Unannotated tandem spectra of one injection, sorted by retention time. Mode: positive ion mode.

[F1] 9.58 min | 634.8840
226.952:100 294.936:42 158.964:25 237.118:17 331.154:17 161.119:16 295.097:16 306.212:16 191.060:15 624.821:14 189.022:14 599.382:14 155.957:13 171.121:13 218.925:13 420.851:12 320.885:12 632.891:12 362.925:11 396.977:11 632.505:11 633.382:11 430.170:11 383.879:11 549.795:11 418.812:11 446.902:11 164.838:10

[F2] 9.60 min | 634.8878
226.952:100 158.963:54 227.958:15 215.091:14 632.266:14 294.939:13 295.146:13 465.743:12 315.896:12 345.145:12 568.373:12 365.049:11 310.300:11 362.930:11 501.886:11 632.466:11 296.882:10 434.324:10 228.943:10 229.115:10 398.879:10 439.228:10 277.187:10 302.833:10 305.071:10 330.909:10 321.192:9 438.490:9

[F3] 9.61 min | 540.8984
200.955:100 135.005:20 174.951:19 208.140:15 181.042:13 133.103:13 200.993:12 404.175:12 539.327:12 315.101:11 472.350:11 271.990:10 336.920:10 283.311:9 292.900:9 520.827:9 310.925:9 298.922:9 129.985:8 202.987:8 322.892:8 226.957:8 256.263:8 420.872:8 441.224:8 379.916:8 312.886:7 323.121:7

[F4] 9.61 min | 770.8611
226.954:100 184.075:42 362.929:41 430.909:26 158.965:20 294.944:16 578.840:16 224.920:11 414.296:11 227.958:11 296.131:11 185.079:10 380.960:10 366.888:9 416.222:9 432.903:9 443.296:9 200.954:9 680.834:9 408.331:8 414.260:8 413.260:8 499.908:8 239.955:8 768.560:8 534.863:7 158.130:7 361.271:7

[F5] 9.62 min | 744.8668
336.928:100 184.073:98 200.956:79 226.953:44 404.913:30 617.452:24 336.960:22 270.984:21 689.241:17 268.949:17 90.978:16 98.988:16 204.154:16 242.924:16 397.263:16 160.962:16 378.951:15 407.181:15 550.865:15 662.858:14 426.957:14 464.541:14 265.978:14 362.919:14 472.923:14 546.795:14 699.288:13 294.934:13

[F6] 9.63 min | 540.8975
200.953:100 226.956:29 201.958:27 505.325:23 538.825:19 135.031:17 538.617:17 336.975:17 434.831:16 135.005:16 520.605:16 159.130:15 270.978:15 336.913:15 467.183:15 382.867:14 538.188:13 370.871:12 230.938:11 478.913:11 537.089:11 301.205:11 480.391:10 174.952:10 503.260:10 244.898:9 159.198:9 539.324:8

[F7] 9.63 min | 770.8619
226.953:100 184.073:66 362.926:57 294.936:42 430.919:41 522.794:21 158.968:20 413.248:17 185.081:16 348.890:16 413.274:15 684.147:15 414.268:15 216.912:14 767.436:14 296.937:14 474.944:14 498.898:14 244.976:12 535.292:12 310.929:12 414.949:12 590.167:12 702.873:12 483.213:11 432.904:11 768.595:11 345.160:11

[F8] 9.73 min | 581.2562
200.951:100 308.904:67 226.948:64 443.300:64 175.948:43 240.911:40 366.929:38 328.887:37 426.064:37 308.312:36 356.859:36 348.892:35 158.963:35 515.223:33 200.979:32 548.261:32 174.960:31 579.347:31 227.962:30 245.072:29 530.852:29 548.825:29 312.879:29 445.292:29 399.881:28 397.961:27 485.349:26 377.333:25

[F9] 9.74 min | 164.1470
134.097:100 135.105:87 149.123:39 121.088:29 136.116:24 120.081:23 134.126:23 106.071:17 118.058:16 122.099:16 145.089:16 107.077:15 120.099:15 148.109:15 162.128:14 146.102:13 119.057:12 137.111:10 147.090:10 134.927:10 150.120:6 136.148:5

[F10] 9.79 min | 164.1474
134.098:100 135.105:74 148.115:33 136.109:17 149.119:17 135.142:16 110.055:14 164.149:14 133.084:14 146.088:14 107.075:13 94.067:13 119.059:12 120.081:12 55.899:11 98.959:8 147.092:7 121.098:5 120.116:5

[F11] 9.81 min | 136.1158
121.090:100 120.082:44 136.112:29 106.067:19 134.098:17 119.073:13 122.094:12 120.918:9 92.065:9 91.054:8 116.062:8 133.086:7 118.063:7 123.088:7 107.063:6 104.051:6 122.037:6 108.082:5 102.998:3

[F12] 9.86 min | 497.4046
158.965:100 226.952:86 90.982:22 463.772:18 159.964:17 375.159:16 252.912:15 494.560:15 343.216:15 363.248:14 277.143:14 284.930:14 161.040:13 158.923:13 427.252:11 158.069:11 230.931:11 455.293:11 495.582:11 456.326:11 430.243:11 50.933:10 494.524:10 398.294:10 227.959:9 479.242:9 318.795:8 363.172:8

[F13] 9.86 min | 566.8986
226.952:100 158.963:27 227.958:26 533.353:9 254.986:8 149.061:8 299.314:8 263.129:8 308.899:8 364.850:8 323.868:7 294.291:7 283.273:7 236.205:6 230.925:6 329.057:6 564.393:6 212.086:6 268.939:6 282.316:6 404.846:6 106.976:6 480.825:5 564.601:5 280.893:5 382.223:5 395.218:5 498.379:5

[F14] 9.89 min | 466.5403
466.538:100 158.966:11 129.991:9 329.245:9 404.178:9 90.978:8 255.292:7 233.132:7 284.893:7 135.017:7 242.288:7 357.141:6 263.090:6 402.300:6 214.146:5 416.876:5 294.332:4 106.951:4 214.251:4 269.877:4 460.385:3 158.994:3 405.953:3

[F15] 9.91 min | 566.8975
226.951:100 158.964:66 227.958:18 159.969:16 294.944:14 337.215:13 259.237:12 298.923:11 315.896:11 222.141:9 389.208:9 160.970:9 228.946:9 564.290:9 534.844:9 521.062:8 564.596:8 200.948:8 531.288:8 532.872:8 565.291:8 157.987:7 299.300:7 565.359:7 242.939:7 246.898:7 310.304:7 282.289:6

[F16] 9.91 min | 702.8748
226.952:100 362.922:54 430.915:17 158.965:15 200.956:11 227.245:10 294.935:9 688.515:9 159.004:9 524.853:8 216.933:8 135.008:7 366.899:7 587.852:7 299.056:7 414.851:7 700.357:7 310.939:7 588.643:7 642.697:7 342.064:7 363.915:7 226.846:6 570.852:6 680.763:6 420.170:6 242.958:6 654.924:6

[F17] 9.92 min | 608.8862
200.953:100 336.923:33 226.954:28 270.979:18 582.796:15 294.940:15 135.002:15 404.928:13 568.557:13 202.990:12 409.268:12 195.064:12 534.877:12 607.267:11 158.972:11 489.145:11 202.950:11 601.313:11 174.949:10 407.032:10 471.325:10 226.981:10 378.931:9 606.384:9 606.526:9 240.899:9 431.922:9 588.754:9

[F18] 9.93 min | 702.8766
226.951:100 362.921:34 294.939:18 158.968:12 430.911:12 573.012:8 336.908:8 317.911:7 432.894:7 313.163:7 412.005:7 700.593:7 381.305:7 432.264:7 450.879:7 179.079:6 367.180:6 394.289:6 265.962:6 354.265:6 466.527:6 569.397:6 700.382:6 227.965:6 533.225:6 692.792:6 412.822:6 230.947:6

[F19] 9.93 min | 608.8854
200.952:100 158.966:18 270.973:18 226.948:16 336.928:12 226.981:12 476.380:10 563.816:10 266.978:10 381.154:10 173.087:9 381.962:9 268.939:9 249.170:9 294.933:8 380.859:8 135.061:8 265.971:8 135.000:8 197.977:7 587.518:7 607.335:7 202.958:7 129.989:7 418.999:7 606.403:7 606.550:7 365.204:6

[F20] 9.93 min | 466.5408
286.016:100 135.002:99 345.928:87 215.248:75 448.274:68 226.950:67 270.318:65 337.135:61 329.118:59 128.959:55 461.730:55 294.329:48 464.517:46 242.282:43 129.989:42 158.962:39 463.323:33 273.281:25

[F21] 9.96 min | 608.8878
200.952:100 226.950:25 336.924:23 270.982:19 488.845:17 336.999:14 250.182:13 158.961:12 453.294:11 538.823:11 292.900:11 404.931:10 264.923:10 467.539:10 134.999:10 238.941:10 253.213:10 606.839:9 424.258:9 310.924:9 402.208:9 229.959:9 263.167:9 453.145:9 510.764:9 607.370:9 286.006:8 227.950:8

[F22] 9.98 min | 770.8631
184.074:100 226.954:60 362.927:45 430.917:30 185.076:18 158.963:16 294.933:15 768.605:11 613.935:8 199.172:8 261.144:7 705.506:7 354.184:7 434.888:7 527.826:7 344.867:7 270.950:6 363.934:6 456.835:6 750.815:6 342.094:6 422.915:6 364.733:6 415.272:6 226.115:6 307.184:6 588.890:6 637.606:6

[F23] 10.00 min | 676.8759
336.928:100 226.956:44 270.979:33 200.957:32 404.913:31 472.913:30 653.472:20 560.773:18 540.898:18 228.958:17 432.914:17 462.368:17 321.234:16 481.231:16 595.237:16 474.939:16 337.932:15 405.924:15 406.953:15 472.884:15 227.947:15 242.922:14 466.514:14 542.089:14 158.966:13 204.097:13 253.118:13 673.453:13

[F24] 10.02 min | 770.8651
184.074:100 362.926:60 226.952:53 294.936:20 158.968:12 185.073:11 430.916:11 768.581:10 431.893:9 270.985:9 261.122:9 702.370:8 553.211:8 142.063:7 404.907:7 731.506:7 161.020:7 368.895:7 709.588:7 337.267:7 363.931:6 573.837:6 359.205:6 420.880:6 603.286:6 298.922:6 498.911:6 192.132:6

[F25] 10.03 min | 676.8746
200.953:100 336.925:44 226.950:42 179.146:20 409.183:19 653.442:18 158.972:18 337.947:17 495.813:16 150.132:16 201.951:16 338.921:16 362.918:16 122.927:15 596.263:15 402.252:15 587.181:15 404.918:15 429.831:15 609.505:15 329.234:14 202.957:14 241.929:14 543.815:13 129.987:13 135.003:13 471.368:13 270.976:12

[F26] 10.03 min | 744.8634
336.926:100 200.955:61 184.073:47 158.968:40 270.976:39 226.950:30 482.241:24 404.910:21 466.546:21 203.129:21 202.987:20 439.169:20 337.395:19 161.003:19 731.543:18 296.943:18 320.970:18 447.933:18 135.073:18 265.964:18 384.187:17 473.930:17 474.823:17 216.925:16 268.943:16 244.988:16 337.917:15 378.900:15

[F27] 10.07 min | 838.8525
430.910:100 226.951:94 362.925:74 294.936:42 158.968:18 211.101:16 431.921:15 227.959:15 518.882:15 498.905:14 638.856:14 479.359:13 363.934:13 631.828:13 667.376:12 447.910:12 626.865:12 821.767:12 184.074:12 422.934:12 428.873:12 135.007:11 200.955:11 218.977:11 411.322:11 522.797:11 589.747:11 325.065:11

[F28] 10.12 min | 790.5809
732.497:100 184.075:82 731.494:59 608.505:51 146.981:45 200.950:42 226.949:37 243.943:37 733.510:35 352.905:33 729.476:32 310.933:31 733.551:31 379.919:29 515.882:29 158.966:27 311.928:26 362.935:26 730.481:24 270.969:24 787.641:24 738.048:23 216.927:22 336.929:22 657.369:22 314.994:22 727.151:22 421.279:21

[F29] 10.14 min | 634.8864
226.951:100 158.964:36 362.933:15 294.938:10 134.997:9 142.955:7 481.126:7 110.029:7 129.986:6 200.945:6 192.068:6 174.930:5 632.459:5 434.887:5 158.988:5 467.314:5 563.296:5 366.364:5 632.749:5 420.907:5 450.893:5 227.955:5 244.968:5 285.024:5 632.519:5 366.901:4 631.393:4 278.164:4

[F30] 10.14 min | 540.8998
200.954:100 336.928:34 226.953:30 270.976:21 268.939:14 309.168:14 501.607:12 135.001:11 158.966:11 434.891:11 539.355:11 539.299:11 441.291:10 415.263:9 337.932:9 197.985:9 201.955:9 243.134:9 250.147:8 369.196:8 334.978:8 362.815:7 404.909:7 538.360:7 538.582:7 123.041:7 407.822:7 470.343:7

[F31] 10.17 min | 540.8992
200.955:100 135.002:40 538.594:28 158.967:18 201.207:18 226.952:15 245.133:14 455.384:13 308.909:13 203.066:12 539.330:12 136.064:12 270.986:12 356.960:10 379.287:10 386.186:9 272.170:9 468.847:9 364.223:8 265.957:8 352.866:8 129.984:8 294.871:8 230.934:7 249.173:7 373.169:5 538.785:5 323.145:5

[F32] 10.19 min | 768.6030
184.074:100 226.954:29 430.912:28 362.927:16 526.834:11 158.964:11 363.924:11 200.953:10 227.964:9 185.079:8 263.144:8 353.921:8 561.551:8 734.782:7 218.919:7 472.921:7 711.519:7 398.231:6 284.998:6 542.873:6 498.913:6 645.500:6 308.899:6 707.484:5 125.001:5 585.292:5 358.899:5 481.843:5

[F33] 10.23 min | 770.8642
430.917:100 362.928:98 768.597:71 226.955:71 184.074:42 498.906:37 566.894:30 490.859:24 496.838:20 437.224:19 767.591:18 158.959:17 216.931:17 431.922:16 637.285:16 768.770:16 322.166:15 679.828:15 185.077:15 227.960:15 472.912:15 626.878:15 295.950:14 365.106:14 543.802:14 766.640:14 335.180:13 633.298:13

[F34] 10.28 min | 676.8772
200.952:100 226.950:60 336.923:49 158.965:35 132.983:32 268.972:31 270.972:29 135.006:24 566.888:20 276.945:18 305.064:17 447.899:17 472.901:17 408.901:16 197.976:16 616.284:16 265.959:15 362.926:15 431.273:15 202.016:14 338.965:14 309.221:14 243.023:14 373.162:14 230.932:13 175.953:13 313.192:13 521.271:13

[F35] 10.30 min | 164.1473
135.105:100 134.098:73 120.082:22 149.121:22 136.109:19 121.089:19 164.144:17 148.115:16 146.096:14 107.079:13 104.049:11 122.064:11 133.080:7 118.073:7 147.098:7 150.127:7 162.131:6 135.942:5 158.859:5 106.066:3 149.171:3

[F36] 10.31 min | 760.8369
226.955:100 158.966:48 420.895:19 336.951:17 150.130:15 284.921:15 556.912:15 354.893:15 202.956:14 107.981:14 430.926:14 488.889:14 369.091:13 336.916:13 492.941:13 560.756:13 347.215:13 422.286:13 293.129:13 286.950:12 554.384:12 216.925:12 489.921:12 498.908:12 585.535:12 647.536:11 294.938:11 353.021:11

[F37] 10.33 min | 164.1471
135.106:100 134.099:38 164.148:22 121.086:22 120.082:21 148.114:18 136.114:17 146.097:13 133.083:12 105.079:10 149.120:9 150.122:9 122.092:9 120.104:9 118.064:8 119.072:8 161.107:8 135.935:7 132.085:6 131.078:4 134.902:4 137.118:3

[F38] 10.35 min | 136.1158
121.089:100 120.082:48 134.098:16 122.093:15 106.065:14 103.056:7 132.085:6 117.076:6 94.067:6 95.068:6 129.162:5 92.057:5 104.049:5 118.065:5 95.091:5 108.084:5 94.088:4 102.045:4 119.061:4 115.058:4 124.074:4 123.099:4 120.040:3 93.070:3 122.013:2

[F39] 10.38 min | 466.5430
242.285:100 129.990:39 184.886:37 237.115:34 385.175:34 228.098:31 270.970:31 217.042:28 336.960:28 199.130:28 226.951:28 249.158:28 431.860:27 315.111:24 361.268:23 260.123:22 158.962:18 295.177:17

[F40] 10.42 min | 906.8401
226.953:100 430.910:88 294.939:52 362.922:39 498.903:38 499.910:35 200.953:23 713.835:20 566.887:19 410.859:19 876.714:18 747.775:17 469.905:17 697.930:15 625.294:15 406.936:14 420.039:14 657.922:14 228.955:14 446.893:14 458.985:14 664.831:14 365.056:13 472.873:13 655.866:13 704.655:13 216.919:12 422.891:12

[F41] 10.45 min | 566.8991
226.952:100 158.965:34 227.958:9 362.915:9 294.938:9 90.982:6 157.100:6 293.180:5 542.860:5 565.326:5 159.967:5 228.961:5 210.057:5 482.259:5 310.928:4 501.409:4 298.929:4 362.942:4 389.829:4 295.936:4 382.286:4 549.054:4 176.979:4 226.993:4 230.935:4 360.187:4 430.918:3 436.355:3

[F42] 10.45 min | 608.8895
200.953:100 336.924:57 265.964:44 270.983:43 226.957:39 404.911:30 362.926:27 476.851:18 158.963:17 268.950:16 607.285:16 333.953:16 444.894:15 606.375:15 184.091:14 415.285:14 379.924:14 430.909:14 420.880:13 405.913:13 541.891:13 326.906:13 135.004:12 381.310:12 360.168:12 365.231:12 516.928:12 336.832:12

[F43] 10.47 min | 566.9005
226.953:100 158.965:91 227.952:14 162.055:10 216.930:8 289.112:8 405.233:8 157.932:8 457.266:8 282.270:8 58.085:7 177.984:7 502.502:7 265.956:7 159.969:7 296.101:7 315.918:6 374.914:6 420.877:6 499.384:6 162.942:6 300.908:6 230.926:6 525.265:6 533.273:6 366.892:5 427.007:5 402.840:5

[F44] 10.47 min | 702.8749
226.952:100 158.966:25 362.931:23 294.936:13 430.916:8 295.092:6 363.922:6 159.972:5 173.046:5 569.603:5 283.281:5 646.519:5 331.268:5 428.954:5 634.216:5 308.149:4 640.823:4 225.883:4 276.933:4 379.925:4 221.161:4 472.901:4 502.863:4 200.943:4 452.931:4 336.920:4 315.317:4 700.516:4

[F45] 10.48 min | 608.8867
336.930:100 200.951:94 404.915:81 226.955:70 362.916:44 270.982:30 472.898:27 337.935:26 271.974:19 570.349:19 135.003:19 406.030:18 266.946:18 216.919:17 406.957:17 606.317:17 289.102:16 421.326:16 446.919:16 338.962:15 431.911:15 474.946:15 371.113:15 242.940:14 265.975:14 409.072:14 413.256:14 380.973:13

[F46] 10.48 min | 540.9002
200.952:100 538.585:35 226.950:32 270.979:30 158.964:22 538.636:21 310.869:20 271.974:19 107.965:19 343.126:19 202.993:19 437.188:18 198.962:16 191.083:16 253.151:16 252.970:15 403.224:14 409.297:14 141.964:13 282.320:13 200.869:13 268.011:13 503.497:13 250.252:13 265.972:13 135.005:12 336.928:12 502.488:12

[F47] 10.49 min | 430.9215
158.964:100 226.950:50 90.979:17 159.974:16 263.162:16 429.318:12 315.136:10 150.125:9 211.105:9 311.299:9 227.951:9 369.186:8 191.179:7 415.350:6 429.357:6 413.171:4

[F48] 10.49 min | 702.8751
226.951:100 362.925:39 158.964:29 294.939:16 430.907:15 345.285:7 263.178:6 363.928:6 365.022:6 160.967:6 115.080:6 228.958:5 498.903:5 643.480:5 641.422:5 225.102:5 330.901:5 401.929:5 487.127:5 569.365:5 354.896:5 173.087:5 296.937:5 434.017:5 515.445:4 450.908:4 390.847:4 399.221:4

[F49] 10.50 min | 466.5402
466.536:100 464.327:21 214.248:20 90.980:16 235.164:16 211.088:16 226.951:16 158.964:16 312.879:15 135.001:15 385.175:14 200.956:12 353.267:12 217.083:12 228.955:12 464.296:11 260.068:11 337.227:10 372.874:10 195.095:9 463.234:8 264.167:7 255.086:5

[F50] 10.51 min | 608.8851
200.953:100 158.971:31 270.978:28 226.953:16 134.999:11 324.937:11 272.978:10 129.989:10 336.928:9 337.161:9 442.320:9 375.939:9 197.984:8 267.958:8 533.213:8 267.184:8 378.925:8 594.826:8 366.915:8 605.352:8 360.330:7 598.857:7 329.163:7 202.959:7 316.894:7 541.998:7 605.425:7 140.960:7

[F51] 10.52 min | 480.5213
480.516:100 232.926:24 226.949:16 158.965:15 282.320:15 438.340:15 345.115:14 145.027:14 140.950:13 228.233:13 122.097:13 254.295:13 256.267:12 256.301:12 224.136:11 340.021:11 413.268:11 276.932:11 344.155:11 162.948:10 359.153:10 200.951:10 322.863:10 442.856:10 254.127:9 348.269:9 464.533:8 478.338:8

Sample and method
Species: Acropora yongei
Mass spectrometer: maXis
This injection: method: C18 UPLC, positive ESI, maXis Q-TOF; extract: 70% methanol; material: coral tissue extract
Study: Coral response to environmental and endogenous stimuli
